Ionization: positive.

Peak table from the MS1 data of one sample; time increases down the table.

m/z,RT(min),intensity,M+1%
145.936,0.12,2.2e1,-
156.971,0.13,1.0e1,-
145.933,0.18,2.0e1,-
118.945,0.19,1.3e1,-
114.966,0.19,1.0e1,-
107.949,0.25,1.3e1,-
102.015,0.26,1.0e1,-
135.953,0.28,1.4e1,-
158.009,0.29,1.9e1,-
186.961,0.30,3.1e1,-
241.886,0.30,9.1e0,-
159.968,0.30,1.1e1,-
117.939,0.32,1.8e1,-
145.932,0.36,2.7e1,-
135.948,0.36,1.0e1,-
117.939,0.40,1.9e1,-
128.955,0.41,4.5e1,-
139.968,0.41,1.4e1,-
107.956,0.43,9.1e0,-
142.965,0.46,1.2e1,-
128.951,0.46,3.3e1,-
114.972,0.49,1.4e1,-
143.962,0.52,2.0e1,-
118.944,0.55,1.6e1,-
135.952,0.63,1.2e1,-
303.882,0.63,9.1e0,-
117.938,0.64,2.2e1,-
262.863,0.64,9.1e0,-
186.961,0.66,2.4e1,-
139.971,0.66,1.2e1,-
146.169,0.67,2.6e1,-
118.947,0.67,1.1e1,-
146.165,0.68,3.7e1,-
444.830,0.69,4.8e1,-
644.864,0.70,5.1e1,-
452.901,0.70,5.1e1,-
498.906,0.70,3.4e1,-
870.829,0.70,2.5e1,-
153.039,0.70,2.3e1,-
130.022,0.70,2.3e1,-
783.812,0.70,1.6e1,-
263.939,0.71,3.8e1,-
451.901,0.71,3.5e1,-
756.848,0.71,3.5e1,-
298.949,0.71,3.3e1,-
222.914,0.71,2.6e1,-
753.865,0.71,2.5e1,-
110.267,0.71,2.2e1,-
568.846,0.71,1.3e1,-
156.014,0.71,1.2e1,-
100.026,0.72,4.8e1,-
557.864,0.72,3.5e1,-
445.825,0.72,1.9e1,-
684.831,0.72,1.8e1,-
267.932,0.72,1.7e1,-
123.045,0.73,3.6e1,-
215.921,0.73,3.1e1,-
105.965,0.73,2.2e1,-
1542.272,0.78,4.3e1,-
1340.361,0.78,3.1e1,-
1556.255,0.79,5.1e1,-
1127.438,0.79,5.0e1,-
1169.427,0.79,4.6e1,-
1251.411,0.79,3.0e1,-
714.653,0.79,5.1e1,-
1553.259,0.79,3.3e1,-
1014.515,0.79,3.2e1,-
952.539,0.80,4.8e1,-
298.999,0.83,4.9e1,-
476.743,0.83,2.7e1,-
434.917,0.84,2.0e1,-
446.010,0.85,1.0e1,-
285.020,0.85,2.0e1,-
322.973,0.85,1.7e1,-
149.069,0.86,4.8e1,-
118.088,0.86,3.7e1,-
159.055,0.89,4.4e1,-
116.042,0.90,3.1e1,-
166.917,0.90,1.3e1,-
392.031,0.90,1.0e1,-
543.140,0.90,2.6e1,-
129.022,0.92,1.0e1,-
462.184,0.93,3.2e1,-
120.070,0.93,2.2e1,-
109.031,0.94,5.1e1,-
652.240,0.94,4.5e1,-
432.180,0.94,4.3e1,-
115.041,0.94,3.9e1,-
1569.481,0.94,3.0e1,-
945.272,0.94,2.3e1,-
219.099,0.94,2.2e1,-
1055.326,0.94,2.2e1,-
638.217,0.94,2.0e1,-
1038.843,0.94,1.9e1,-
964.287,0.94,1.4e1,-
364.071,0.95,4.7e1,-
1054.811,0.95,3.9e1,-
1225.378,0.95,3.3e1,-
189.045,0.95,3.3e1,-
561.227,0.95,2.2e1,-
1081.268,0.95,2.2e1,-
143.038,0.95,1.7e1,-
360.151,0.96,3.2e1,-
867.779,0.96,3.0e1,-
354.106,0.96,2.4e1,-
175.116,0.96,1.6e1,-
542.134,0.96,3.9e1,-
146.096,0.96,3.6e1,-
136.065,0.96,3.2e1,-
370.084,0.96,2.9e1,-
525.667,0.96,2.8e1,-
836.135,0.97,5.1e1,-
775.134,0.97,3.3e1,-
397.045,0.97,3.1e1,-
805.174,0.97,2.3e1,-
839.134,0.97,2.0e1,-
264.024,0.98,4.6e1,-
673.180,0.98,2.9e1,-
553.061,0.98,1.9e1,-
533.073,0.98,1.4e1,-
838.146,0.98,1.4e1,-
874.087,0.99,3.5e1,-
499.119,0.99,2.6e1,-
495.022,1.00,3.9e1,23
531.064,1.00,2.9e1,-
210.946,1.01,1.8e1,-
497.012,1.01,1.6e1,-
837.143,1.03,3.0e1,-
233.989,1.04,9.1e0,-
189.039,1.05,2.5e1,-
205.957,1.05,2.3e1,-
138.060,1.06,1.6e1,-
349.997,1.06,1.3e1,-
102.055,1.06,1.0e1,-
143.038,1.08,2.2e1,-
157.017,1.09,2.8e1,-
486.040,1.09,1.0e1,-
322.975,1.10,2.8e1,-
219.104,1.10,9.2e0,-
293.071,1.10,9.1e0,-
543.136,1.11,3.6e1,-
185.007,1.11,3.1e1,-
393.986,1.11,2.2e1,-
293.015,1.11,1.2e1,-
291.027,1.11,1.0e1,-
321.965,1.12,2.7e1,-
189.043,1.12,2.5e1,-
127.044,1.12,2.2e1,-
451.049,1.12,1.8e1,-
231.978,1.12,1.7e1,-
333.964,1.12,1.6e1,-
363.003,1.12,4.4e1,-
348.079,1.12,2.5e1,-
265.016,1.12,2.2e1,-
229.972,1.12,2.0e1,-
118.087,1.13,4.6e1,-
139.043,1.13,2.4e1,-
147.082,1.14,2.6e1,-
365.103,1.15,1.3e1,-
325.046,1.16,3.1e1,-
451.052,1.16,1.1e1,-
129.023,1.18,1.4e1,-
128.955,1.20,2.9e1,-
189.046,1.20,2.5e1,-
383.089,1.20,1.8e1,-
158.964,1.21,3.2e1,-
130.056,1.21,2.3e1,-
543.142,1.22,1.0e1,-
276.000,1.23,2.6e1,-
130.973,1.24,2.0e1,-
113.966,1.25,2.6e1,-
152.058,1.26,3.2e1,-
495.028,1.26,1.1e1,-
396.034,1.28,1.9e1,-
139.035,1.28,1.2e1,-
169.996,1.29,1.5e1,-
383.071,1.29,1.2e1,-
129.021,1.29,1.7e1,-
406.984,1.29,1.6e1,-
101.029,1.29,1.2e1,-
364.063,1.30,4.8e1,-
136.065,1.30,4.7e1,-
308.095,1.30,3.7e1,-
101.022,1.30,1.6e1,-
405.991,1.31,1.2e1,-
143.964,1.32,1.6e1,-
260.973,1.32,9.1e0,-
161.095,1.33,4.8e1,-
124.043,1.33,3.0e1,-
189.041,1.34,2.7e1,-
128.956,1.35,2.7e1,-
322.091,1.35,2.7e1,-
113.022,1.35,1.3e1,-
275.992,1.36,1.5e1,-
212.959,1.36,1.0e1,-
464.992,1.37,1.7e1,-
187.022,1.38,1.1e1,-
203.053,1.38,9.6e0,-
148.066,1.39,1.8e1,-
152.060,1.40,1.1e1,-
123.056,1.40,9.1e0,-
104.051,1.42,2.3e1,-
143.958,1.42,1.4e1,-
186.957,1.42,1.2e1,-
141.961,1.45,4.6e1,-
664.123,1.45,9.1e0,-
463.986,1.46,2.3e1,-
141.020,1.47,4.7e1,-
227.023,1.47,3.9e1,-
123.012,1.47,2.1e1,-
189.044,1.47,1.8e1,-
673.186,1.48,3.7e1,-
462.981,1.48,2.7e1,-
568.142,1.48,2.0e1,-
323.088,1.48,1.9e1,-
175.025,1.49,5.1e1,-
147.034,1.49,4.8e1,-
450.983,1.49,4.2e1,-
406.147,1.49,3.5e1,-
189.129,1.49,3.1e1,-
335.945,1.49,2.1e1,-
391.981,1.50,2.9e1,-
435.983,1.50,1.6e1,-
347.981,1.50,1.4e1,-
278.568,1.50,1.0e1,-
348.075,1.51,4.7e1,-
287.980,1.51,3.6e1,-
263.958,1.51,2.8e1,-
643.179,1.51,1.7e1,-
264.968,1.51,1.3e1,-
346.131,1.51,2.3e1,-
175.108,1.52,1.6e1,-
128.952,1.53,2.1e1,-
256.134,1.54,2.3e1,-
360.134,1.54,1.0e1,-
256.137,1.56,1.9e1,-
170.085,1.56,2.1e1,-
381.078,1.56,1.5e1,-
153.044,1.57,1.8e1,-
337.601,1.60,9.1e0,-
332.143,1.61,1.4e1,-
152.068,1.61,9.1e0,-
228.973,1.62,4.6e1,-
120.074,1.62,9.1e0,-
323.081,1.63,1.9e1,-
104.105,1.64,9.1e0,-
643.176,1.66,2.9e1,-
130.055,1.66,1.9e1,-
114.971,1.66,1.1e1,-
113.968,1.67,2.9e1,-
121.066,1.67,1.6e1,-
182.086,1.68,2.2e1,-
514.127,1.70,2.7e1,41
135.950,1.70,1.0e1,-
275.988,1.70,1.0e1,-
128.954,1.71,3.1e1,-
143.961,1.71,1.7e1,-
330.061,1.72,2.7e1,-
643.167,1.73,3.1e1,-
696.106,1.73,9.1e0,-
322.585,1.75,3.6e1,-
190.077,1.75,1.1e1,-
128.956,1.76,2.7e1,-
158.003,1.76,1.2e1,-
130.053,1.77,3.7e1,-
148.071,1.77,9.1e0,-
514.133,1.78,1.7e1,-
189.041,1.79,9.1e0,-
385.086,1.81,1.0e1,-
130.973,1.83,3.4e1,-
158.008,1.83,1.4e1,-
114.976,1.84,1.2e1,-
145.935,1.85,1.4e1,-
229.158,1.86,3.8e1,-
119.052,1.88,4.4e1,-
130.052,1.88,4.1e1,-
217.956,1.88,2.9e1,-
205.124,1.88,1.6e1,-
667.070,1.88,1.6e1,-
471.042,1.88,1.0e1,-
269.573,1.88,9.1e0,-
614.176,1.89,4.9e1,-
298.571,1.89,2.4e1,-
485.114,1.89,1.6e1,-
189.003,1.89,1.4e1,-
152.060,1.89,4.1e1,-
189.962,1.89,3.8e1,-
308.585,1.89,1.8e1,-
221.096,1.90,2.1e1,-
128.957,1.93,3.0e1,-
112.957,1.93,1.0e1,-
169.020,1.94,1.9e1,-
349.085,1.96,1.9e1,-
252.076,1.96,1.6e1,-
121.068,1.98,2.4e1,-
128.953,2.02,3.4e1,-
116.073,2.03,2.9e1,-
258.150,2.04,1.9e1,-
348.065,2.04,1.2e1,-
158.008,2.08,2.2e1,-
241.160,2.08,1.9e1,-
239.106,2.09,1.7e1,-
114.972,2.10,1.0e1,-
111.976,2.10,1.0e1,-
111.025,2.11,1.6e1,-
111.019,2.11,1.4e1,-
322.089,2.11,1.0e1,-
102.011,2.11,1.0e1,-
136.067,2.11,9.1e0,-
126.963,2.12,9.1e0,-
143.963,2.15,1.0e1,-
117.935,2.15,9.1e0,-
117.939,2.18,1.0e1,-
113.967,2.22,4.9e1,-
114.972,2.22,1.6e1,-
102.015,2.22,1.0e1,-
182.964,2.22,9.1e0,-
111.983,2.25,1.1e1,-
335.147,2.26,1.2e1,-
145.932,2.27,1.5e1,-
130.013,2.29,1.2e1,-
356.030,2.31,2.5e1,-
189.125,2.33,2.2e1,-
283.133,2.34,3.2e1,-
215.141,2.37,1.2e1,-
186.959,2.38,2.7e1,-
271.082,2.38,2.3e1,-
166.090,2.38,1.4e1,-
179.051,2.40,2.5e1,-
112.960,2.40,1.3e1,-
321.098,2.43,2.2e1,-
111.023,2.43,1.8e1,-
328.197,2.44,1.8e1,-
186.963,2.45,2.6e1,-
141.961,2.48,4.1e1,-
158.006,2.48,2.3e1,-
115.969,2.50,1.0e1,-
103.057,2.55,1.9e1,-
102.013,2.55,9.1e0,-
434.168,2.56,2.8e1,-
112.959,2.56,1.5e1,-
338.100,2.60,3.0e1,-
113.966,2.61,5.0e1,-
111.019,2.62,1.7e1,-
452.168,2.62,1.6e1,-
117.939,2.63,1.4e1,-
169.053,2.63,1.0e1,-
308.099,2.64,2.2e1,-
145.935,2.64,1.6e1,-
110.020,2.65,1.0e1,-
114.973,2.66,1.1e1,-
156.972,2.66,9.1e0,-
203.144,2.66,3.5e1,-
195.126,2.66,1.6e1,-
165.062,2.67,1.6e1,-
123.050,2.68,1.3e1,-
115.967,2.69,1.4e1,-
186.960,2.70,2.9e1,-
308.092,2.71,5.2e1,-
130.010,2.73,1.0e1,-
201.127,2.75,1.4e1,-
145.933,2.76,1.7e1,-
158.087,2.77,1.1e1,-
100.510,2.77,1.0e1,-
308.100,2.78,3.4e1,-
242.152,2.78,1.6e1,-
159.973,2.78,1.2e1,-
274.175,2.79,1.3e1,-
141.963,2.80,4.2e1,-
128.954,2.82,4.5e1,-
111.023,2.82,1.9e1,-
117.936,2.82,9.1e0,-
111.984,2.83,1.5e1,-
114.976,2.84,1.5e1,-
130.970,2.85,4.4e1,-
233.153,2.86,4.4e1,-
186.959,2.86,3.5e1,-
115.967,2.87,1.4e1,-
112.960,2.87,1.2e1,-
117.946,2.87,1.0e1,-
112.016,2.88,1.0e1,-
236.947,2.88,9.1e0,-
235.146,2.89,1.4e1,-
158.009,2.91,2.4e1,-
179.132,2.91,1.3e1,-
111.021,2.92,2.3e1,-
335.109,2.93,2.5e1,-
135.105,2.93,3.1e1,-
143.961,2.93,9.1e0,-
154.987,2.94,1.0e1,-
130.011,2.95,1.4e1,-
114.969,2.95,1.1e1,-
112.963,2.95,1.1e1,-
110.021,2.95,1.0e1,-
186.962,2.98,3.2e1,-
111.989,2.98,1.0e1,-
114.968,3.00,1.3e1,-
145.933,3.01,1.0e1,-
158.004,3.04,2.4e1,-
112.020,3.04,1.0e1,-
